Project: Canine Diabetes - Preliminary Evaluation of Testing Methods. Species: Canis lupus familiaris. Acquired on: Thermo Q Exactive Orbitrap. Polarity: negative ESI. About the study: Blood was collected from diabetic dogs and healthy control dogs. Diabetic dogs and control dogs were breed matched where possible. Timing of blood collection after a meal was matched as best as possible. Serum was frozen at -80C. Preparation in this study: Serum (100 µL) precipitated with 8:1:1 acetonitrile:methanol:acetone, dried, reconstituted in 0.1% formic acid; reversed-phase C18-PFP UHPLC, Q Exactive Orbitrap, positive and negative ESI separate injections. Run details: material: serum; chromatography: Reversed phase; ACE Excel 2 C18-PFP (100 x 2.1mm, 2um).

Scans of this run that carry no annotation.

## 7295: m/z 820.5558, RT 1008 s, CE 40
High (>40%): 279.2325 | Mid (10-40%): 572.8015 / 440.1053 / 219.7517 / 117.0840 / 116.9287 / 104.8907 / 97.0900 / 92.0853 / 78.9585

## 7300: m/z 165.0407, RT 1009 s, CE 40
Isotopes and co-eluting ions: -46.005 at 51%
High (>40%): 149.0095 | Mid (10-40%): 92.0819 / 74.9904 | Low (<10%): 165.0409 / 121.0298 / 120.9221 / 116.9286 / 96.9699 / 93.0014 / 92.0879 / 91.0215 / 66.0092

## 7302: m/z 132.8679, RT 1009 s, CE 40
High (>40%): 132.8680 | Low (<10%): 97.9313

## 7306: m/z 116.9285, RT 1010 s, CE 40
High (>40%): 116.9286 | Mid (10-40%): 99.9258 | Low (<10%): 100.9258

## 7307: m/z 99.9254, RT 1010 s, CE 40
High (>40%): 99.9257 | Low (<10%): 97.9311 / 83.9306 / 64.9507

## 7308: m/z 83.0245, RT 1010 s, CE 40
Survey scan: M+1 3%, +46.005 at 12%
High (>40%): 83.0247 | Low (<10%): 66.9588 / 65.5404

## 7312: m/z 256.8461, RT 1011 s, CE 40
High (>40%): 116.9285 | Mid (10-40%): 92.0841 | Low (<10%): 99.9257

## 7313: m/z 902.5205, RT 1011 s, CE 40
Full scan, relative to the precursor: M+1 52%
High (>40%): 116.9286 | Low (<10%): 821.1967 / 770.5388 / 542.3230 / 117.9286 / 115.9207 / 100.9335 / 99.9254 / 92.0848

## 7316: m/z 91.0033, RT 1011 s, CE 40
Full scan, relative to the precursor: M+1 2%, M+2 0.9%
High (>40%): 65.0140 | Mid (10-40%): 88.6033 / 82.8016 / 62.0879 / 57.8470

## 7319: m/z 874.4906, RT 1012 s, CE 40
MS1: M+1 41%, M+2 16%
High (>40%): 116.9286 | Low (<10%): 99.9260 / 92.0874 / 92.0811

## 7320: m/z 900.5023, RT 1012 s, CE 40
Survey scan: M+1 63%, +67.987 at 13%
High (>40%): 116.9286 | Mid (10-40%): 92.0853 | Low (<10%): 117.9290 / 114.9343 / 99.9258

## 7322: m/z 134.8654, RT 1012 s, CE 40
High (>40%): 134.8657 | Mid (10-40%): 99.9258

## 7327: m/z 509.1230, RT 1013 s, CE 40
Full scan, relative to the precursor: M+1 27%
High (>40%): 509.1257 / 226.6408 / 99.9255 / 92.0837 / 72.1522

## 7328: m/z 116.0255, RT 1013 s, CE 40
High (>40%): 99.9258

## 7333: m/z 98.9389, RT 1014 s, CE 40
High (>40%): 98.9389 | Low (<10%): 81.9366

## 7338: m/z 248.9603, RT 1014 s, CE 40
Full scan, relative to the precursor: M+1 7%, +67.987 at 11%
High (>40%): 112.9857 / 92.0874 / 92.0814 | Mid (10-40%): 168.1640

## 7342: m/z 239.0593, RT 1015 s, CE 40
High (>40%): 223.0291 | Mid (10-40%): 149.0097 / 93.0013 / 91.0219 / 74.9901 | Low (<10%): 206.9972 / 194.9055 / 116.9286 / 115.9206 / 99.9254 / 92.0841

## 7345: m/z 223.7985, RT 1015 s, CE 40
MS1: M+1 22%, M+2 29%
High (>40%): 125.9001 / 123.9019 | Mid (10-40%): 99.9259

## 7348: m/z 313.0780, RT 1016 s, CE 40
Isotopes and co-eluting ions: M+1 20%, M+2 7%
High (>40%): 93.0013 / 91.0218 | Mid (10-40%): 74.9902 | Low (<10%): 115.9206 / 114.9933 / 96.9495 / 92.0841 / 65.9997 / 63.9281

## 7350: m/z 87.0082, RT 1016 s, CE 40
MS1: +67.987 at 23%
High (>40%): 87.0083 | Mid (10-40%): 59.1761 / 58.3758 / 50.5735

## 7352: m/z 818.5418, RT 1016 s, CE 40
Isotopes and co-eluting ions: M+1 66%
High (>40%): 279.2340 | Mid (10-40%): 634.4676 / 281.2503 / 158.9325 / 90.8905 / 78.9585

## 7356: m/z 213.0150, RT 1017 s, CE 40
High (>40%): 197.9919 / 118.9243 / 92.0853 | Mid (10-40%): 213.0152 / 115.9207 / 100.9335 | Low (<10%): 168.9894 / 131.1660 / 69.9569 / 68.9952

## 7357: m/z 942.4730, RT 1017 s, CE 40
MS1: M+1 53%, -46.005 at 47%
High (>40%): 116.9286 | Low (<10%): 409.0514 / 92.0866 / 80.8943 / 72.0591

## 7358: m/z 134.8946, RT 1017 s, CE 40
High (>40%): 134.8946 | Low (<10%): 99.9257

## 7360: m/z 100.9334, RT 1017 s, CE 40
High (>40%): 100.9334 | Low (<10%): 83.9304

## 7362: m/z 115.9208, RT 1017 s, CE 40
High (>40%): 99.9258 | Low (<10%): 97.9312 / 89.0142

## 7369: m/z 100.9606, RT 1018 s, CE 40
High (>40%): 100.9607 | Low (<10%): 92.0871 / 92.0806 / 83.9304

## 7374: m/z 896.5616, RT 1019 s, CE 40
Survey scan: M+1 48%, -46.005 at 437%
High (>40%): 116.9288 / 112.9858 | Mid (10-40%): 722.5585 / 634.4364 / 558.9616 / 296.0571 / 125.0416 / 114.9338 / 92.0823

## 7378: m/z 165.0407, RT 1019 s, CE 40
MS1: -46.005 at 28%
High (>40%): 149.0096 | Mid (10-40%): 165.0415 / 93.0010 / 74.9902 | Low (<10%): 136.9279 / 136.8920 / 133.1544 / 121.0298 / 92.0852 / 91.0218 / 80.9028 / 76.9305 / 66.0092

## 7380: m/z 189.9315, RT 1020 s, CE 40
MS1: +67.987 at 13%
High (>40%): 102.9487 / 101.9517 / 92.0866 | Low (<10%): 145.9419 / 58.9582

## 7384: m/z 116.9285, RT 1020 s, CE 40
High (>40%): 116.9286 | Mid (10-40%): 99.9257 | Low (<10%): 100.9257 / 92.0860

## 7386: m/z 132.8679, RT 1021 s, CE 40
High (>40%): 132.8680 | Low (<10%): 97.9315 / 92.0847

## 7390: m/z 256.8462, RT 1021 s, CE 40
High (>40%): 237.5864 / 237.5116 / 140.5439 / 137.8141 / 74.0695

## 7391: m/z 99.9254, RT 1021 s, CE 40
High (>40%): 99.9254 / 69.0088 / 57.9927 / 55.0296

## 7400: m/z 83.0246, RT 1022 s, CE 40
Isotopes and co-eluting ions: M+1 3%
High (>40%): 83.0246 | Low (<10%): 68.0011

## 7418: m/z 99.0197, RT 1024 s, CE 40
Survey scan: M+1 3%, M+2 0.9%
High (>40%): 99.0198 | Low (<10%): 69.0088 / 59.0133 / 55.0293 / 50.0029

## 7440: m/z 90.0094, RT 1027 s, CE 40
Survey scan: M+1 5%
High (>40%): 90.0094 | Low (<10%): 62.0031

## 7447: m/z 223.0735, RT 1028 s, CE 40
High (>40%): 208.1586 / 162.0264 / 93.9412 / 92.0836

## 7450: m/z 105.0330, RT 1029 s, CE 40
High (>40%): 105.0333 / 78.0219 / 65.0139 | Mid (10-40%): 64.0061 | Low (<10%): 92.0851 / 90.0097 / 79.0295 / 77.0140 / 64.0187 / 61.8890

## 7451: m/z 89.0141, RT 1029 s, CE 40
High (>40%): 89.0142 | Mid (10-40%): 62.0030 | Low (<10%): 64.0059 / 50.0027

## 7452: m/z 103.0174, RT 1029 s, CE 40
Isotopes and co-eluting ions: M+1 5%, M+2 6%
High (>40%): 103.0175 / 76.0063 | Mid (10-40%): 59.0133 / 50.0028 | Low (<10%): 88.0065 / 65.9984 / 64.0061 / 57.0716

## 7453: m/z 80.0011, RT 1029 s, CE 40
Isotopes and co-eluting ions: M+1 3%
High (>40%): 80.0012 / 64.0061 | Low (<10%): 77.0139 / 65.0092 / 50.0027

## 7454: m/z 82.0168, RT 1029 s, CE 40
High (>40%): 82.0170 | Low (<10%): 65.9978

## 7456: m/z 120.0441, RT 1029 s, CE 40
High (>40%): 77.0140 / 65.0139 | Mid (10-40%): 120.0440 / 93.0088 / 92.0254 / 65.9980 / 50.0029 | Low (<10%): 105.0332 / 93.0205 / 52.0187

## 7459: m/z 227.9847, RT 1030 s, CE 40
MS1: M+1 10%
High (>40%): 137.3490 / 99.7909 / 61.3147 / 56.8793

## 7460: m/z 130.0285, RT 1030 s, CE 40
High (>40%): 130.0286 / 103.0175 / 89.0143 / 65.0138 | Mid (10-40%): 90.0094 / 76.0064 | Low (<10%): 104.0259 / 64.0063

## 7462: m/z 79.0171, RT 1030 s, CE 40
High (>40%): 64.0061 | Mid (10-40%): 77.0140 | Low (<10%): 50.0028

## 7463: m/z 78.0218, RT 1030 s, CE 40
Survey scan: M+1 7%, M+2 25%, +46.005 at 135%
High (>40%): 64.0062 | Mid (10-40%): 75.7298 / 59.7987 / 57.2594 / 52.7543

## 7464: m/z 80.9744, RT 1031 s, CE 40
High (>40%): 76.9158

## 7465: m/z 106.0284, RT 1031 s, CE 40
High (>40%): 79.0296 / 65.9980 / 65.0139 / 64.0185 | Mid (10-40%): 78.0217 / 77.0141 / 66.0092 / 64.0060 | Low (<10%): 101.9294 / 58.0831

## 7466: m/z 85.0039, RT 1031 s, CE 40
High (>40%): 85.0040 | Low (<10%): 70.1505 / 55.1194 / 50.4527
